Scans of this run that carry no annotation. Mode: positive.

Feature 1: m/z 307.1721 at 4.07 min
[307.173, 80] [186.139, 8] [185.136, 100]

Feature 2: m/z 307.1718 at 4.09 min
[307.173, 77] [186.139, 8] [185.136, 100]

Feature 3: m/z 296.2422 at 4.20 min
[281.104, 30] [278.170, 66] [278.138, 69] [278.105, 44] [268.095, 42] [264.193, 27] [260.130, 38] [250.144, 29] [250.107, 38] [236.127, 29] [236.094, 34] [234.154, 100] [178.084, 24] [160.074, 33]

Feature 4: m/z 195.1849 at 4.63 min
[195.185, 100] [177.127, 1] [177.090, 2] [167.106, 1] [167.070, 1] [165.088, 1] [153.091, 1] [149.096, 2] [135.116, 1] [135.080, 2]

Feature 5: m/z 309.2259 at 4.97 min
[309.197, 7] [309.163, 90] [309.127, 100] [309.068, 32] [308.173, 5]

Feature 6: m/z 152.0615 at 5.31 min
[152.061, 100] [150.046, 1] [146.068, 1] [145.064, 1] [127.054, 1] [103.054, 1]

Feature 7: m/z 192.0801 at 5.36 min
[192.080, 100] [169.064, 17] [164.107, 1] [164.080, 1] [160.075, 2] [150.099, 1]

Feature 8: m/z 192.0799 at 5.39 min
[192.081, 100] [169.064, 9]

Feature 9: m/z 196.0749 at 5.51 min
[196.074, 100] [181.100, 1]

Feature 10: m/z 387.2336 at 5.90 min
[387.234, 100]

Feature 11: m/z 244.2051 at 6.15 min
[244.205, 100] [226.084, 1]

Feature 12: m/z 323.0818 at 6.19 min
[323.082, 100] [263.046, 2]

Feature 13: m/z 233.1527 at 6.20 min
[233.151, 100] [215.142, 13] [215.106, 5] [215.070, 3] [197.132, 6] [191.106, 4] [187.147, 5] [177.090, 3] [175.111, 12] [173.132, 29] [173.096, 5] [171.116, 7] [159.116, 3] [119.085, 8]

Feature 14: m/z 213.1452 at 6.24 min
[213.145, 100] [195.137, 1] [195.081, 1] [185.132, 1] [185.095, 2] [185.059, 1] [171.116, 1] [171.080, 1] [157.101, 1]

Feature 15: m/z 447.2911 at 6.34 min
[447.297, 100] [401.248, 1] [121.064, 1]

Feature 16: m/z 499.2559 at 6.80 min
[499.255, 14] [347.172, 3] [328.142, 7] [323.137, 6] [310.131, 3] [305.126, 100] [287.115, 24] [269.104, 4]

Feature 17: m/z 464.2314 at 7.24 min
[464.231, 100] [423.205, 2] [422.181, 2] [421.177, 4] [408.165, 5] [407.161, 8] [381.139, 4] [380.138, 11] [366.133, 4] [365.126, 3] [241.141, 3] [240.137, 9] [198.091, 6] [184.075, 7]

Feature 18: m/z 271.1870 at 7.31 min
[271.187, 100] [254.247, 2] [241.235, 1] [240.232, 13]

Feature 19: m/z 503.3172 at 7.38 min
[503.317, 100]

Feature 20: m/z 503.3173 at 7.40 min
[503.317, 100]

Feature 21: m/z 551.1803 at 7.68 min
[522.792, 100] [499.604, 81] [475.039, 90] [460.942, 93] [282.143, 84] [197.222, 88] [195.177, 81] [181.230, 85] [179.092, 89] [108.022, 72] [96.933, 91] [78.039, 86]

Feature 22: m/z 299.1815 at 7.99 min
[299.181, 100] [281.187, 6] [281.153, 8] [281.114, 7] [271.130, 5] [271.094, 5] [267.100, 5] [267.064, 5] [253.194, 9] [253.158, 5] [243.100, 5] [239.142, 5] [239.104, 5] [175.075, 6]

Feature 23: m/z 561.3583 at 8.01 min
[561.359, 100]

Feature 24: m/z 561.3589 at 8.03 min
[561.359, 100]

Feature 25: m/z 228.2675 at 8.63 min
[228.267, 100] [228.175, 2] [228.139, 2] [228.096, 15] [228.078, 7] [227.999, 14] [227.084, 3]

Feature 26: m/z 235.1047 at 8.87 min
[235.105, 100] [152.042, 3] [151.039, 55] [111.053, 21]

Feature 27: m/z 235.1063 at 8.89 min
[235.105, 100] [152.042, 1] [151.038, 47] [111.053, 18]

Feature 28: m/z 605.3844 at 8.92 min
[605.384, 100]

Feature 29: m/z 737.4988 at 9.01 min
[737.498, 100]

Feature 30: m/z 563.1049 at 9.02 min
[563.104, 100] [479.241, 4] [389.350, 2] [345.169, 2] [266.159, 3] [221.115, 3] [185.131, 2] [177.127, 2] [161.096, 3] [137.096, 3] [123.080, 2] [107.085, 3] [95.085, 4] [77.933, 4]

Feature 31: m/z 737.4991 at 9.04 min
[737.499, 100]

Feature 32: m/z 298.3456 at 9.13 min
[298.346, 100] [298.077, 11]

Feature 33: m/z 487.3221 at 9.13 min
[487.322, 100]

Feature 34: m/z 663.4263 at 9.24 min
[663.426, 100]

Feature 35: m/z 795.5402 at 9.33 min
[795.723, 3] [795.669, 3] [795.540, 100]

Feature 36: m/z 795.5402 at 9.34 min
[795.540, 100]

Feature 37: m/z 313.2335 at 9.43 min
[313.234, 100] [279.021, 1]

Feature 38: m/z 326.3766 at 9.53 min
[326.376, 100] [326.283, 3] [326.108, 12] [326.011, 3] [325.094, 1]

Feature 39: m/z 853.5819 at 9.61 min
[853.581, 100] [73.984, 1]

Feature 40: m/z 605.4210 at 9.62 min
[605.421, 100]

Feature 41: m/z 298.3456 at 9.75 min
[298.345, 100] [298.077, 20]

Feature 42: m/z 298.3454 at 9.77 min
[298.345, 100] [298.076, 20]

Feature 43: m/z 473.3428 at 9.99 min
[473.341, 100] [473.284, 47] [472.332, 4]

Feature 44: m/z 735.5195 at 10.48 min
[735.630, 3] [735.519, 100]

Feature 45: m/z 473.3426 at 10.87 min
[473.343, 100] [109.101, 1]

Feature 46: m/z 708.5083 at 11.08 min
[607.386, 32] [551.326, 91] [495.263, 100] [439.201, 13] [426.187, 5] [227.959, 5] [115.884, 5]

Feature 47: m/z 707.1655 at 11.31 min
[707.165, 100] [675.479, 9] [592.024, 8] [578.750, 7] [533.378, 19] [519.361, 20] [457.155, 7] [423.196, 21] [395.277, 10] [368.917, 7] [300.268, 7] [169.872, 7] [124.065, 8] [109.008, 7]

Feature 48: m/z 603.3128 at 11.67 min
[603.312, 100] [536.444, 1] [529.890, 1] [523.351, 1] [483.358, 3] [409.027, 1] [407.024, 1] [385.177, 1] [378.131, 1] [319.221, 1] [269.870, 1] [209.062, 1] [142.938, 1] [61.994, 1]

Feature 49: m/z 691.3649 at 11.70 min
[691.364, 100] [580.068, 1] [571.410, 3] [521.886, 1] [474.887, 1] [369.346, 1] [334.705, 1] [283.789, 1] [221.266, 1] [221.249, 1] [196.010, 1] [188.154, 1] [180.849, 1] [90.012, 1]

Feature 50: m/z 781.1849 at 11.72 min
[781.183, 100] [734.934, 5] [698.369, 5] [676.084, 6] [660.594, 5] [361.023, 5] [310.230, 5] [305.017, 5] [272.911, 5] [95.075, 5] [78.876, 5] [66.964, 5]

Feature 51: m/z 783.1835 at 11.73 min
[783.182, 100] [717.908, 6] [669.839, 5] [668.544, 5] [622.695, 6] [612.198, 5] [528.640, 5] [500.078, 6] [454.090, 6] [322.709, 5] [196.765, 5] [194.122, 6] [179.142, 6] [152.024, 5]

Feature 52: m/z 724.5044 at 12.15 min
[724.494, 10] [623.382, 38] [609.918, 4] [605.365, 4] [567.320, 100] [551.321, 12] [546.206, 4] [529.269, 8] [511.258, 97] [495.263, 34] [439.200, 14] [434.232, 4] [243.238, 4] [135.034, 4]

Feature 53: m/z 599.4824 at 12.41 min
[579.095, 19] [502.566, 19] [375.320, 100] [359.852, 18] [333.273, 96] [320.286, 16] [298.253, 17] [291.228, 38] [249.181, 95] [220.775, 18] [207.136, 30] [197.071, 26] [117.941, 16] [69.061, 17]

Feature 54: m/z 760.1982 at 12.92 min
[373.078, 18] [359.025, 35] [355.068, 100] [303.021, 14] [299.060, 99] [286.988, 8] [285.008, 28] [281.052, 13] [268.978, 7] [225.042, 26] [223.062, 66] [167.055, 9] [114.073, 6] [91.057, 20]

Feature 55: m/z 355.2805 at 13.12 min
[355.280, 100] [304.998, 1] [303.019, 6] [286.988, 4] [285.008, 11] [268.976, 4] [261.812, 1] [114.073, 3] [109.067, 1] [91.057, 15] [73.047, 1]

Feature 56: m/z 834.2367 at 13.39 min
[361.024, 30] [359.027, 39] [357.065, 52] [356.069, 48] [355.068, 74] [301.058, 46] [300.061, 37] [299.060, 100] [240.095, 25] [239.094, 85] [225.042, 29] [167.055, 55] [149.044, 25] [91.057, 31]

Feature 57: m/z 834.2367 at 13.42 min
[361.025, 28] [359.026, 43] [357.066, 52] [356.069, 41] [355.068, 82] [301.058, 44] [300.061, 41] [299.060, 100] [285.008, 23] [240.095, 26] [239.094, 85] [225.042, 30] [167.055, 62] [91.057, 28]

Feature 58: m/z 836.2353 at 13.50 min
[361.025, 56] [360.029, 28] [358.067, 32] [357.067, 100] [356.068, 47] [355.068, 53] [301.058, 93] [300.061, 61] [299.061, 78] [241.090, 53] [240.095, 38] [239.094, 76] [167.055, 66] [91.057, 37]

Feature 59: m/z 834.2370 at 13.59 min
[361.025, 30] [359.026, 40] [357.066, 59] [356.069, 39] [355.068, 77] [301.058, 42] [300.061, 35] [299.060, 100] [285.008, 21] [240.095, 22] [239.094, 85] [225.042, 31] [167.055, 60] [91.057, 28]

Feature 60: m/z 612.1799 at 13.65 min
[420.991, 18] [375.077, 19] [357.066, 100] [356.069, 36] [355.068, 58] [301.058, 36] [300.061, 17] [299.060, 38] [285.008, 21] [241.091, 28] [240.094, 18] [239.094, 58] [167.055, 31] [91.057, 44]

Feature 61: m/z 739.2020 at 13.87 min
[739.208, 100] [683.151, 32] [533.039, 25] [471.089, 64] [448.453, 7] [143.969, 7] [115.097, 8] [78.998, 6] [59.952, 5] [57.005, 6]

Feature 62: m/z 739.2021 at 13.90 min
[739.209, 100] [683.148, 28] [533.045, 25] [517.251, 6] [471.088, 42] [348.663, 6] [267.042, 6] [255.057, 6] [240.779, 6] [219.781, 6] [96.084, 6] [93.979, 7] [69.046, 6] [59.977, 6]

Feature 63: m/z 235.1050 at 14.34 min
[235.106, 100] [217.157, 3] [217.122, 2] [217.085, 2] [199.148, 2] [189.127, 2] [189.090, 2] [179.106, 1] [175.111, 2] [175.075, 2] [151.038, 50] [131.974, 2] [113.963, 1] [111.053, 18]

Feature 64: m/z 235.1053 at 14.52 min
[235.106, 100] [217.158, 2] [217.122, 3] [217.085, 1] [207.100, 2] [193.122, 2] [189.126, 2] [189.090, 2] [175.147, 2] [175.110, 2] [175.074, 2] [161.095, 2] [151.038, 50] [111.053, 17]

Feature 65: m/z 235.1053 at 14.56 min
[235.106, 100] [217.157, 3] [217.121, 3] [217.084, 2] [207.053, 2] [193.121, 1] [189.163, 1] [189.127, 1] [179.106, 1] [175.111, 2] [175.075, 1] [151.038, 50] [131.973, 1] [111.053, 18]

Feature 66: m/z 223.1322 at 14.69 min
[223.129, 100] [205.121, 22] [205.085, 16] [181.084, 12] [177.127, 21] [177.090, 12] [165.089, 11] [163.111, 12] [163.074, 16] [149.095, 8] [137.059, 7] [135.079, 8] [121.064, 8] [107.085, 7]

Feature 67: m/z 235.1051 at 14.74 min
[235.106, 100] [217.157, 3] [217.121, 3] [217.086, 2] [193.122, 2] [189.162, 1] [189.126, 2] [189.089, 2] [179.105, 1] [175.147, 2] [175.111, 2] [161.095, 2] [151.038, 52] [111.053, 17]

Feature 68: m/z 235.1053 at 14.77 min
[235.106, 100] [217.157, 3] [217.121, 3] [217.083, 2] [207.100, 1] [193.121, 1] [189.126, 2] [189.089, 2] [179.106, 2] [175.110, 2] [175.074, 2] [161.095, 1] [151.038, 48] [111.053, 16]

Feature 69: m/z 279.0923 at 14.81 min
[279.093, 100] [263.002, 1] [261.147, 3] [236.887, 1] [233.116, 1] [219.138, 2] [219.100, 2] [219.057, 2] [209.119, 1] [205.087, 1] [152.840, 1] [141.863, 1] [137.939, 1] [133.101, 1]

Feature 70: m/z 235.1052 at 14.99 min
[235.106, 100] [217.195, 1] [217.159, 2] [217.121, 4] [217.086, 2] [193.122, 2] [189.127, 2] [189.091, 2] [175.148, 2] [175.112, 2] [151.076, 1] [151.038, 49] [133.101, 1] [111.053, 16]

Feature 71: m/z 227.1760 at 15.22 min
[227.174, 100] [209.164, 40] [209.116, 2] [199.111, 2] [199.074, 3] [185.095, 2] [183.079, 2] [181.085, 1] [117.138, 2] [100.111, 60] [84.067, 1]

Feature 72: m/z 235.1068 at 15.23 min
[235.104, 100] [217.156, 3] [217.120, 6] [217.084, 5] [207.100, 3] [189.126, 3] [189.089, 4] [179.105, 4] [175.111, 3] [175.074, 3] [175.038, 3] [151.038, 49] [147.116, 3] [111.053, 17]

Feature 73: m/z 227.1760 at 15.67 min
[227.175, 100] [209.164, 43] [199.075, 3] [171.080, 1] [117.138, 2] [100.111, 60]

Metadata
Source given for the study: environmental samples
Acquired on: LTQ Orbitrap Elite
Sample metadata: material: sea spray aerosol on filter
Data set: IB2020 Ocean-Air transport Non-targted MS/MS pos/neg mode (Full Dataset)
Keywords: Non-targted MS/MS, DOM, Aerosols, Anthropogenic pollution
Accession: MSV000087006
